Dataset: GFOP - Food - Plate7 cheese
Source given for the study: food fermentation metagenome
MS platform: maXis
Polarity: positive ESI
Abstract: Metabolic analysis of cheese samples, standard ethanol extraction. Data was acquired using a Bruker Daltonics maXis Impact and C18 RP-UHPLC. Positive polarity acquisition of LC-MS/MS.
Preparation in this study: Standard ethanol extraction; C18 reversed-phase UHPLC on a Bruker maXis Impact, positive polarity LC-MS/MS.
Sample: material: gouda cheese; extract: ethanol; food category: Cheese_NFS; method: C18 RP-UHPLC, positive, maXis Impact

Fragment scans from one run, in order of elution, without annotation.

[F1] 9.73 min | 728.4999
727.491:4 728.003:2 728.499:100

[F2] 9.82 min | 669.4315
311.294:3 622.035:4 646.430:8 646.937:6 647.423:4 667.406:8 669.432:100

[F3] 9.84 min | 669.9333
622.030:5 646.427:8 646.928:8 647.416:6 667.407:14 668.412:10 669.932:100

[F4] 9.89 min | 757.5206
184.072:5 389.250:2 505.330:2 563.373:2 755.462:5 757.521:100

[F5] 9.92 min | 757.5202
184.072:3 505.338:1 621.422:1 755.464:5 757.521:100

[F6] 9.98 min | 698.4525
649.421:3 675.444:7 675.953:5 676.443:2 698.452:100

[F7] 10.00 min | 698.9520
87.044:3 190.899:3 675.436:8 675.947:9 698.952:100

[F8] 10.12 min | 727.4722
704.490:4 704.973:5 727.471:100

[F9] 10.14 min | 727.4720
704.471:6 704.965:3 705.474:2 727.474:100

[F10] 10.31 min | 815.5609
157.122:1 184.073:4 186.123:1 337.113:1 447.284:1 563.382:2 680.464:1 815.563:100

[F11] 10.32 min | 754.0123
87.045:100 184.072:47 284.815:64 733.495:93

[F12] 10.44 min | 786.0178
87.046:3 184.073:4 341.188:2 417.246:3 475.288:2 533.338:2 591.374:3 762.513:3 763.027:3 763.518:2 782.846:2 786.017:100

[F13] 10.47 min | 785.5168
87.044:3 184.075:2 229.141:2 359.205:1 417.254:2 475.291:1 533.331:1 649.417:2 762.512:4 763.010:4 763.517:1 764.021:1 785.515:100

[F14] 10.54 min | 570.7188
570.037:5 570.719:96 571.054:100

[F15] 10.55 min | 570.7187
569.380:6 570.718:100 571.053:87

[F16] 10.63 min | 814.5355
87.045:2 117.090:2 184.076:2 200.122:3 359.198:1 417.247:2 475.289:2 533.341:2 534.334:1 591.377:1 592.374:1 649.425:1 650.416:1 707.464:2 765.488:1 791.532:2 792.033:3 792.532:1 812.046:1 812.581:1 814.536:100

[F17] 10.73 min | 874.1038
117.092:1 157.102:1 186.125:1 215.144:1 233.171:1 389.254:1 447.291:3 505.338:2 563.370:2 621.424:2 679.463:1 737.516:1 738.507:2 795.542:2 872.591:10 874.106:100

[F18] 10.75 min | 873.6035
115.074:1 117.090:2 157.117:1 331.206:1 505.335:2 563.376:2 564.379:1 621.419:2 679.431:1 680.470:1 737.513:2 795.523:1 795.563:1 844.547:1 873.605:100

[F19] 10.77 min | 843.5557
203.136:1 359.209:1 417.246:2 475.293:2 533.321:2 591.369:1 592.374:1 675.561:2 707.457:3 708.463:2 765.507:1 820.563:1 821.058:1 823.535:1 841.078:3 841.567:2 843.555:100

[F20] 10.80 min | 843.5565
87.044:2 200.123:1 261.162:1 341.194:1 417.246:2 475.286:1 476.290:1 533.329:3 534.341:2 591.374:3 649.406:2 675.561:1 707.463:1 765.492:1 820.558:3 821.066:1 843.557:100

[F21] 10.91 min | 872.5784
200.124:2 319.203:2 417.253:2 475.288:3 533.327:2 591.379:2 649.413:2 765.492:2 849.570:2 850.077:2 870.078:2 872.580:100

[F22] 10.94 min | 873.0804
87.045:1 359.201:1 417.253:2 475.292:1 533.332:2 591.379:3 649.419:2 707.464:1 765.513:1 849.580:1 850.077:2 870.597:1 873.080:100

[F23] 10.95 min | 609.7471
280.264:2 282.281:2 310.314:2 438.798:2 467.309:4 563.381:4 563.555:3 607.378:3 607.534:2 609.748:100

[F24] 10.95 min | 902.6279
117.094:2 157.107:1 175.129:2 215.156:2 244.167:2 447.293:1 505.329:2 563.382:1 621.420:2 737.497:2 853.589:1 873.080:2 902.624:100

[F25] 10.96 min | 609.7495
282.281:2 310.311:2 313.188:2 438.287:2 447.303:2 505.337:2 563.384:2 607.525:2 609.747:100

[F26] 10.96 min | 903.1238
117.091:1 157.103:2 186.128:2 233.172:1 389.255:2 505.326:1 563.387:2 621.416:1 679.461:2 737.504:2 795.559:1 872.570:2 873.093:1 874.084:1 901.610:6 903.125:100

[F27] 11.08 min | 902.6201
87.044:2 117.091:2 417.249:3 447.297:2 475.296:3 533.349:3 534.326:2 591.374:2 649.422:2 707.458:4 765.498:2 899.110:2 902.611:100

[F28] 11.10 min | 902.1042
87.045:3 157.122:1 417.236:1 475.283:1 533.322:2 591.368:3 649.412:2 650.421:1 707.460:3 765.492:2 766.491:1 823.551:2 879.110:1 879.603:1 899.138:1 899.621:2 902.101:100

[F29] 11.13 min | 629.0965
626.308:5 629.098:100

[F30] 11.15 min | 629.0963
389.245:2 409.271:3 447.291:3 505.331:2 514.262:2 629.095:100

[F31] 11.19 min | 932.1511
175.134:2 186.126:2 389.245:2 447.287:2 563.375:2 621.409:2 679.462:3 737.500:2 795.552:2 901.606:2 902.106:2 930.629:9 932.147:100

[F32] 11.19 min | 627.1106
351.225:8 389.253:7 409.268:6 438.292:11 447.289:9 496.832:6 542.011:7 560.021:7 621.413:6 623.036:14 624.037:100 624.382:25 625.040:17 625.315:11 625.398:13

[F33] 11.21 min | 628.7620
99.082:1 313.198:1 331.219:1 342.228:1 380.247:1 389.248:2 409.271:2 438.288:1 438.796:1 447.291:2 467.818:1 496.323:1 496.839:1 505.339:2 506.337:1 563.384:1 612.428:1 628.760:100

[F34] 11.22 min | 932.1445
233.174:1 389.254:2 505.344:2 679.470:2 929.159:1 930.363:1 930.620:17 932.149:100

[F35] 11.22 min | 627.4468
313.197:13 371.240:18 380.249:17 389.254:12 409.261:11 438.285:10 447.296:17 467.314:17 467.818:11 478.003:11 496.338:16 505.331:12 525.352:11 542.020:14 560.023:11 563.374:17 621.420:24 624.037:100 624.380:29 625.033:13 625.311:18 625.381:21

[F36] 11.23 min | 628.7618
342.722:1 380.250:2 389.253:2 409.275:1 438.288:1 447.292:1 496.329:1 505.336:1 525.351:2 613.084:1 621.415:2 622.422:1 625.323:1 625.404:1 626.403:1 628.761:100

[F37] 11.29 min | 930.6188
117.090:1 157.119:2 186.125:1 200.118:1 417.255:2 418.246:1 447.293:1 475.292:2 505.332:1 533.330:2 591.370:2 649.414:1 679.467:1 707.454:1 737.506:1 765.500:2 823.548:2 881.590:1 907.616:1 908.126:1 928.645:2 930.622:100

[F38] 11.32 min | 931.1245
87.046:1 200.120:2 417.264:1 475.289:2 533.338:1 591.337:1 591.377:1 649.416:2 650.385:1 707.457:3 765.498:3 795.539:1 823.532:1 881.588:1 908.113:1 928.137:1 928.641:2 929.150:2 931.122:100

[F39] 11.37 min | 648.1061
438.291:3 648.108:100

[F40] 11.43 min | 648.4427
186.125:1 313.205:1 380.253:1 389.250:1 438.294:1 447.296:1 467.308:1 505.335:1 545.371:1 563.377:1 621.419:1 633.094:1 648.443:100

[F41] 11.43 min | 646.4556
117.093:63 342.212:49 380.233:61 389.261:56 409.267:53 409.767:100 429.284:80 447.291:91 467.309:92 525.855:74 621.416:52 632.093:51 632.424:72

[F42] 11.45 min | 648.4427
117.091:1 157.102:1 175.132:1 313.199:1 331.219:1 380.247:1 389.256:1 438.286:1 438.786:1 447.294:2 467.305:1 496.338:1 505.335:1 510.828:1 554.380:1 563.379:2 612.759:1 621.432:1 622.420:1 632.093:1 632.424:1 648.443:100

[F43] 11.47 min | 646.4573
117.093:55 157.104:54 215.142:66 380.241:66 380.752:75 389.252:45 409.267:97 438.291:60 438.791:60 447.301:61 467.310:53 496.826:55 505.333:57 510.838:45 563.379:64 621.417:46 622.432:59 632.086:96 632.424:100 632.750:49

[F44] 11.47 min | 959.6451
117.090:2 287.183:2 359.207:2 475.285:3 533.328:2 649.413:2 707.453:3 737.512:2 765.508:2 881.569:2 957.159:2 957.665:3 959.641:100

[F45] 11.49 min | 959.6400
157.123:4 175.132:1 389.248:1 417.252:1 447.298:1 533.326:2 591.376:2 649.423:2 707.464:2 737.497:1 765.492:3 823.565:2 872.592:2 936.648:2 957.158:2 957.676:2 959.642:100

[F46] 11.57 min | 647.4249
380.245:6 389.245:6 409.264:5 467.318:10 467.812:5 563.372:5 621.420:5 632.086:6 632.415:5 645.452:5 647.425:100

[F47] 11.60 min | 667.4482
647.427:5 648.109:8 667.454:100

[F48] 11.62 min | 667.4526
380.244:3 438.288:3 667.453:100

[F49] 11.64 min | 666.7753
389.251:4 408.256:4 409.269:4 438.295:4 496.335:4 563.387:4 651.779:3 652.101:4 666.772:100

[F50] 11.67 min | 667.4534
135.002:1 311.292:1 351.232:1 380.251:1 389.254:1 409.265:2 409.766:1 438.281:1 447.299:1 475.303:1 505.334:1 646.418:1 651.440:2 651.775:2 652.102:1 652.439:1 667.452:100

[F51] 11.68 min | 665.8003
380.242:45 389.257:49 438.290:37 447.287:47 467.315:56 505.334:61 651.439:100 651.776:72 652.109:75 663.457:56

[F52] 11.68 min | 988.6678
117.091:4 765.495:3 901.603:3 986.700:3 988.664:100

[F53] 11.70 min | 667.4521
351.221:1 371.242:1 380.246:1 389.257:1 394.250:1 409.275:1 423.257:1 438.289:1 438.794:1 447.301:1 452.285:1 475.286:1 533.329:1 539.845:1 621.423:1 651.443:2 651.775:2 652.105:2 667.453:100

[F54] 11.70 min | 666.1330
139.073:27 380.245:24 380.747:28 400.276:29 409.262:27 447.294:32 467.309:41 475.289:43 533.325:32 622.413:26 636.430:36 636.765:27 649.410:33 651.444:64 651.773:100 663.471:35

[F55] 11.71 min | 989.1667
157.123:4 229.144:2 417.252:2 591.378:3 765.503:4 902.093:3 986.690:3 989.166:100

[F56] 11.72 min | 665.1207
87.047:29 313.199:39 331.212:29 359.202:29 380.244:33 389.253:43 409.263:58 438.790:29 447.298:63 467.815:40 475.297:32 481.309:49 496.825:30 554.878:47 568.869:31 621.417:45 651.437:87 651.765:100 652.104:48 652.451:40 663.530:36

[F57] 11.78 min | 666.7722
117.091:3 342.220:3 351.232:4 380.241:4 389.251:3 409.266:6 410.276:3 438.293:5 447.295:5 467.307:4 467.815:5 496.332:4 525.355:4 563.384:5 583.414:3 649.414:3 651.433:10 651.767:3 652.104:4 666.771:100

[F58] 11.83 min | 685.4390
685.244:1 685.439:100

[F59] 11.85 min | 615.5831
615.583:100

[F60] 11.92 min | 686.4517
87.046:1 135.001:2 417.248:2 438.289:1 452.287:2 475.293:2 481.313:1 539.360:2 670.739:1 670.783:5 671.121:4 671.446:2 671.790:3 683.446:2 686.453:100

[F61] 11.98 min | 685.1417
186.127:38 380.254:42 409.268:37 409.761:33 438.295:33 447.292:47 467.311:56 481.300:32 496.331:40 525.350:39 533.338:46 539.354:42 559.517:100 560.529:44 649.431:33 670.784:69 671.119:96 671.458:52 683.435:64

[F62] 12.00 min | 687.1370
351.233:1 371.233:1 389.242:1 409.262:1 430.286:1 438.291:1 447.302:2 467.309:2 475.298:1 481.305:1 496.336:1 505.338:1 510.336:1 559.525:2 670.780:3 671.119:3 671.452:3 671.794:1 679.478:1 685.436:10 687.138:100

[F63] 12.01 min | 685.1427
244.167:48 394.245:34 409.267:49 417.251:41 438.290:54 447.292:35 467.298:44 559.516:35 583.393:38 670.784:100 671.122:73 671.455:56 683.408:44 683.446:48
